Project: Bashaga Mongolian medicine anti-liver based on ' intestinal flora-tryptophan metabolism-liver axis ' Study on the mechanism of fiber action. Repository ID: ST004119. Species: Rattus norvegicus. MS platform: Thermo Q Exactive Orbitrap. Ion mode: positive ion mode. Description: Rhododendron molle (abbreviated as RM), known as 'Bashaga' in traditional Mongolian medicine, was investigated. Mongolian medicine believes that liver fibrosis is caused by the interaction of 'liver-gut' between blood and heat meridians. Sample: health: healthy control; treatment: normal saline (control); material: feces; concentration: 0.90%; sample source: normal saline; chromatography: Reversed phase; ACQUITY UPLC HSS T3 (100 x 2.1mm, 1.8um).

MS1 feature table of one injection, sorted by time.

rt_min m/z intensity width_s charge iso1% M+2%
7.37 471.2974 3.1e5 22 - - -
7.37 275.2008 3.0e5 13 - - -
7.37 309.2062 1.1e5 11 - - -
7.40 480.3087 2.0e6 11 1 27 -
7.40 641.4015 3.4e5 11 1 46 -
7.40 385.3470 1.8e5 9 - - -
7.40 367.3363 1.5e5 13 - - -
7.44 518.3222 6.7e5 9 - - -
7.44 358.2824 3.6e5 13 - - -
7.44 296.1458 3.1e5 13 - - -
7.44 295.2632 2.5e5 9 - - -
7.44 291.2320 1.7e5 11 - - -
7.44 733.3607 1.5e5 31 - - -
7.44 489.3582 1.0e5 31 - - -
7.48 443.3524 1.3e6 9 1 33 -
7.48 349.2352 5.4e5 9 - - -
7.48 491.2749 5.3e5 24 1 27 -
7.48 309.2425 4.0e5 11 - - -
7.48 473.3262 3.6e5 11 - - -
7.48 162.0552 2.9e5 17 - - -
7.48 498.3240 2.8e5 13 - - -
7.48 344.2796 2.0e5 9 - - -
7.48 208.0606 1.5e5 17 - - -
7.51 465.1653 1.4e6 7 - - -
7.51 728.4064 6.9e5 13 1 39 -
7.51 460.2100 6.5e5 7 - - -
7.51 488.2413 5.7e5 9 - - -
7.51 397.2951 2.9e5 11 - - -
7.51 186.0763 2.5e5 9 - - -
7.51 425.3052 1.9e5 41 - - -
7.51 481.3291 1.6e5 17 - - -
7.51 283.2634 1.6e5 17 - - -
7.51 157.9942 1.5e5 52 - - -
7.51 303.2320 1.4e5 48 - - -
7.51 661.4056 1.4e5 63 - - -
7.51 226.1076 1.1e5 96 - - -
7.51 632.3621 1.1e5 9 - - -
7.55 370.2953 1.9e6 9 - - -
7.55 297.2426 1.6e6 9 - - -
7.55 293.2476 1.2e6 11 1 21 -
7.55 261.2214 9.9e5 9 - - -
7.55 428.3737 9.2e5 9 1 23 -
7.55 459.3471 8.9e5 9 1 33 -
7.55 415.3208 7.8e5 9 1 35 -
7.55 401.3419 5.3e5 11 - - -
7.55 661.5248 3.9e5 24 - - -
7.55 556.3696 3.8e5 13 - - -
7.55 243.2109 3.5e5 9 - - -
7.55 919.5687 1.8e5 13 3 129 -
7.55 123.1172 1.8e5 37 - - -
7.55 126.0553 1.6e5 20 - - -
7.55 587.3835 1.5e5 44 - - -
7.55 225.1487 1.2e5 13 - - -
7.59 229.1438 1.4e5 20 - - -
7.62 138.9955 1.1e6 9 - - -
7.62 455.3522 7.4e5 11 1 35 -
7.62 155.9938 6.9e5 9 - - -
7.62 111.9849 5.6e5 9 - - -
7.62 431.3125 4.9e5 11 - - -
7.62 411.3626 4.0e5 26 - - -
7.62 155.9908 4.0e5 17 - - -
7.62 253.1799 3.1e5 17 - - -
7.62 111.9688 3.1e5 11 - - -
7.62 387.2895 2.9e5 7 - - -
7.62 170.9810 2.0e5 20 - - -
7.62 137.9876 1.9e5 11 - - -
7.62 772.4326 1.5e5 11 - - -
7.62 384.2381 1.3e5 20 - - -
7.66 389.2486 2.9e5 89 - - -
7.66 483.3450 2.7e5 20 - - -
7.66 471.3098 2.5e5 22 - - -
7.66 148.1334 2.4e5 11 - - -
7.66 502.2911 2.2e5 15 - - -
7.66 233.1539 1.8e5 15 - - -
7.66 235.1331 1.7e5 57 - - -
7.66 421.3094 1.7e5 9 - - -
7.66 130.1540 1.6e5 39 - - -
7.66 327.2532 1.5e5 15 - - -
7.66 156.0424 1.5e5 20 - - -
7.66 186.2219 1.4e5 31 - - -
7.66 485.3259 1.3e5 17 - - -
7.66 118.0867 1.2e5 13 - - -
7.66 414.2152 1.1e5 20 - - -
7.66 166.9545 1.1e5 31 - - -
7.66 509.3247 1.1e5 22 - - -
7.69 554.4210 9.6e5 11 1 36 -
7.69 144.0657 6.9e5 13 - - -
7.69 460.2801 4.2e5 9 - - -
7.69 344.3526 3.1e5 9 - - -
7.69 948.5376 1.9e5 15 - - -
7.69 454.3892 1.8e5 13 - - -
7.69 360.7292 1.8e5 22 - - -
7.69 393.3151 1.7e5 17 - - -
7.73 355.2635 5.3e5 15 - - -
7.73 501.3035 4.5e5 9 - - -
7.73 441.3733 3.5e5 15 - - -
7.73 321.2425 2.4e5 22 - - -
7.73 565.2734 2.3e5 11 - - -
7.77 423.3259 5.9e5 15 - - -
7.77 659.3540 5.4e5 20 1 42 -
7.77 200.2280 5.3e5 28 - - -
7.77 371.2796 5.0e5 20 - - -
7.77 543.2917 4.5e5 13 - - -
7.77 411.3262 4.1e5 15 - - -
7.77 473.3091 3.8e5 11 - - -
7.77 405.3003 3.6e5 13 - - -
7.77 573.3178 2.6e5 24 - - -
7.77 513.2824 2.4e5 13 - - -
7.77 339.2530 1.6e5 15 - - -
7.77 211.1118 1.5e5 15 - - -
7.77 422.2753 1.3e5 35 - - -
7.77 495.2728 1.1e5 11 - - -
7.77 219.1382 1.0e5 15 - - -
7.80 205.1589 2.1e6 9 - - -
7.80 441.3369 1.4e6 11 1 31 -
7.80 193.1590 1.1e6 11 - - -
7.80 177.1640 9.7e5 9 - - -
7.80 702.4634 9.5e5 11 1 39 -
7.80 233.1901 9.0e5 9 - - -
7.80 485.3626 8.6e5 9 - - -
7.80 391.3362 8.2e5 9 - - -
7.80 219.1745 7.9e5 11 - - -
7.80 189.1640 7.5e5 11 - - -
7.80 221.1902 6.9e5 9 - - -
7.80 544.3380 6.5e5 7 - - -
7.80 187.1484 6.2e5 9 - - -
7.80 201.1640 5.9e5 9 - - -
7.80 215.1796 5.9e5 9 - - -
7.80 337.2738 5.9e5 11 1 22 -
7.80 245.1902 5.6e5 9 - - -
7.80 203.1797 5.3e5 11 - - -
7.80 237.2215 5.0e5 7 - - -
7.80 207.1747 4.9e5 11 - - -
7.80 255.2321 4.3e5 7 - - -
7.80 786.4478 4.0e5 28 1 38 -
7.80 133.1014 3.9e5 13 - - -
7.80 159.1171 3.2e5 11 - - -
7.80 145.1014 3.0e5 15 - - -
7.80 513.3560 2.9e5 17 - - -
7.80 173.1328 2.7e5 17 - - -
7.80 495.3089 2.2e5 13 - - -
7.80 515.3716 2.0e5 33 - - -
7.80 719.4475 1.8e5 74 - - -
7.80 217.1954 1.8e5 11 - - -
7.80 804.5320 1.7e5 11 - - -
7.80 217.1591 1.6e5 13 - - -
7.80 479.2780 1.5e5 20 - - -
7.80 515.3355 1.5e5 17 - - -
7.84 457.3315 1.8e6 9 1 34 -
7.84 359.2946 1.3e6 9 - - -
7.84 175.1485 8.1e5 11 - - -
7.84 353.1776 5.6e5 9 - - -
7.84 415.3040 5.1e5 13 - - -
7.84 231.1746 4.9e5 9 - - -
7.84 161.1327 4.2e5 13 - - -
7.84 259.2058 4.1e5 13 - - -
7.84 135.1170 3.6e5 13 - - -
7.84 355.1778 3.4e5 9 - - -
7.84 149.1327 3.3e5 13 - - -
7.84 147.1171 3.1e5 11 - - -
7.84 163.1484 2.7e5 15 - - -
7.84 121.1016 2.7e5 13 - - -
7.84 572.4371 2.7e5 9 - - -
7.84 119.0860 2.5e5 17 - - -
7.84 191.1795 2.2e5 26 - - -
7.84 151.1120 2.0e5 13 - - -
7.84 213.1639 1.9e5 13 - - -
7.84 211.1695 1.9e5 11 - - -
7.84 181.1590 1.7e5 11 - - -
7.84 288.6405 1.6e5 9 - - -
7.84 189.1275 1.6e5 37 - - -
7.84 303.1951 1.6e5 9 - - -
7.84 131.0858 1.4e5 15 - - -
7.84 105.0704 1.4e5 11 - - -
7.84 155.1068 1.3e5 48 - - -
7.84 104.1076 1.1e5 15 - - -
7.88 299.2583 2.0e6 13 1 21 -
7.88 365.2690 1.4e6 9 - - -
7.88 245.2265 1.2e6 9 1 18 -
7.88 407.3310 9.5e5 11 1 33 -
7.88 466.3687 8.3e5 9 - - -
7.88 112.5201 5.3e5 52 - - -
7.88 480.3453 5.2e5 7 - - -
7.88 320.1049 5.1e5 7 - - -
7.88 482.3611 4.3e5 7 - - -
7.88 258.2429 3.7e5 13 - - -
7.88 721.3981 2.8e5 15 - - -
7.88 373.2740 2.8e5 39 - - -
7.88 221.1538 2.7e5 13 - - -
7.88 305.2111 2.6e5 7 - - -
7.88 429.3369 2.5e5 15 - - -
7.88 191.1068 2.1e5 17 - - -
7.88 165.1277 1.9e5 15 - - -
7.88 151.0756 1.7e5 15 - - -
7.88 465.3582 1.7e5 9 - - -
7.88 336.2534 1.5e5 9 - - -
7.88 395.3311 1.5e5 39 - - -
7.88 199.1696 1.3e5 9 - - -
7.88 101.5093 1.3e5 61 - - -
7.88 301.2166 1.2e5 13 - - -
